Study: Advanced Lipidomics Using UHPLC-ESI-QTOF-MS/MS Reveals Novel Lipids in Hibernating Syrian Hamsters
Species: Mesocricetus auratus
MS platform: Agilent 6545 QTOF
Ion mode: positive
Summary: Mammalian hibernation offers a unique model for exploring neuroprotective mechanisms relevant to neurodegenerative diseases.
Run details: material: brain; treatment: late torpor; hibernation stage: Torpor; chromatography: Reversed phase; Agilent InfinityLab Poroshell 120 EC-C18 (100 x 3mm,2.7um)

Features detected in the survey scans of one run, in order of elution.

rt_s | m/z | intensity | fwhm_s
734 | 553.530 | 2.9e3 | 71
734 | 934.691 | 2.6e3 | 8
734 | 856.718 | 2.4e3 | 6
734 | 874.668 | 1.6e3 | 8
734 | 629.551 | 1.5e3 | 21
734 | 674.625 | 1.4e3 | 5
734 | 202.217 | 9.8e2 | 83
735 | 697.610 | 3.3e3 | 10
735 | 785.665 | 1.3e3 | 12
735 | 476.418 | 7.9e2 | 10
735 | 873.640 | 7.3e2 | 24
736 | 841.720 | 2.3e3 | 6
736 | 380.337 | 2.1e3 | 429
736 | 794.602 | 1.8e3 | 4
736 | 820.616 | 1.6e3 | 4
736 | 568.563 | 1.6e3 | 15
736 | 653.639 | 1.3e3 | 9
736 | 1087.797 | 1.2e3 | 8
736 | 372.325 | 7.5e2 | 8
736 | 851.783 | 7.5e2 | 8
737 | 568.559 | 1.6e3 | 12
737 | 863.710 | 1.4e3 | 4
737 | 679.635 | 9.5e2 | 22
737 | 754.663 | 9.2e2 | 7
737 | 865.795 | 6.5e2 | 11
737 | 597.574 | 6.1e2 | 6
738 | 589.530 | 3.5e3 | 25
738 | 818.662 | 3.4e3 | 7
738 | 902.732 | 2.4e3 | 6
738 | 724.657 | 1.4e3 | 8
738 | 991.936 | 1.3e3 | 28
738 | 928.747 | 9.9e2 | 5
738 | 148.097 | 8.9e2 | 73
738 | 892.675 | 8.5e2 | 6
738 | 569.434 | 7.9e2 | 8
739 | 672.627 | 2.3e3 | 4
739 | 866.661 | 2.2e3 | 6
739 | 810.710 | 1.4e3 | 28
739 | 566.565 | 1.3e3 | 29
739 | 165.965 | 1.3e3 | 61
739 | 863.658 | 1.1e3 | 4
739 | 723.662 | 8.6e2 | 14
739 | 186.222 | 7.8e2 | 6
739 | 799.678 | 7.4e2 | 12
739 | 848.631 | 6.1e2 | 10
740 | 848.695 | 2.5e3 | 4
740 | 826.710 | 1.2e3 | 8
740 | 679.564 | 1.2e3 | 4
740 | 646.600 | 1.1e3 | 11
740 | 659.513 | 8.9e2 | 214
740 | 950.905 | 6.7e2 | 6
740 | 452.994 | 6.4e2 | 6
741 | 690.634 | 1.4e3 | 7
741 | 827.708 | 1.1e3 | 12
741 | 372.320 | 9.3e2 | 11
741 | 781.701 | 7.2e2 | 8
741 | 716.650 | 7.1e2 | 5
741 | 699.607 | 6.3e2 | 5
742 | 726.708 | 2.8e3 | 4
742 | 636.631 | 2.3e3 | 5
742 | 163.968 | 2.2e3 | 114
742 | 658.610 | 2.1e3 | 4
742 | 671.627 | 1.3e3 | 5
742 | 796.699 | 1.1e3 | 20
742 | 724.690 | 1.0e3 | 12
742 | 892.831 | 1.0e3 | 9
742 | 698.664 | 9.3e2 | 7
742 | 613.584 | 9.1e2 | 12
742 | 676.619 | 8.3e2 | 8
742 | 666.643 | 8.2e2 | 6
742 | 450.341 | 6.6e2 | 6
743 | 830.601 | 3.0e3 | 4
743 | 838.734 | 2.1e3 | 26
743 | 749.639 | 7.7e2 | 6
743 | 309.228 | 6.8e2 | 12
743 | 655.601 | 6.7e2 | 11
743 | 894.620 | 6.4e2 | 10
744 | 823.712 | 2.4e3 | 31
744 | 834.633 | 2.1e3 | 6
744 | 994.329 | 1.8e3 | 7
744 | 760.622 | 1.7e3 | 4
744 | 1035.355 | 1.5e3 | 7
744 | 853.746 | 1.5e3 | 25
744 | 840.713 | 1.2e3 | 5
744 | 194.119 | 7.6e2 | 17
744 | 192.138 | 6.7e2 | 12
744 | 132.138 | 6.2e2 | 9
745 | 655.563 | 1.6e3 | 7
745 | 671.538 | 1.3e3 | 4
745 | 679.677 | 6.7e2 | 6
746 | 957.735 | 9.8e2 | 13
746 | 602.571 | 5.7e2 | 9
747 | 689.548 | 3.4e3 | 4
747 | 647.558 | 3.2e3 | 5
747 | 663.532 | 2.5e3 | 4
747 | 633.582 | 1.4e3 | 6
747 | 607.568 | 1.3e3 | 5
747 | 621.628 | 9.8e2 | 31
747 | 635.606 | 8.0e2 | 19
747 | 842.697 | 7.7e2 | 7
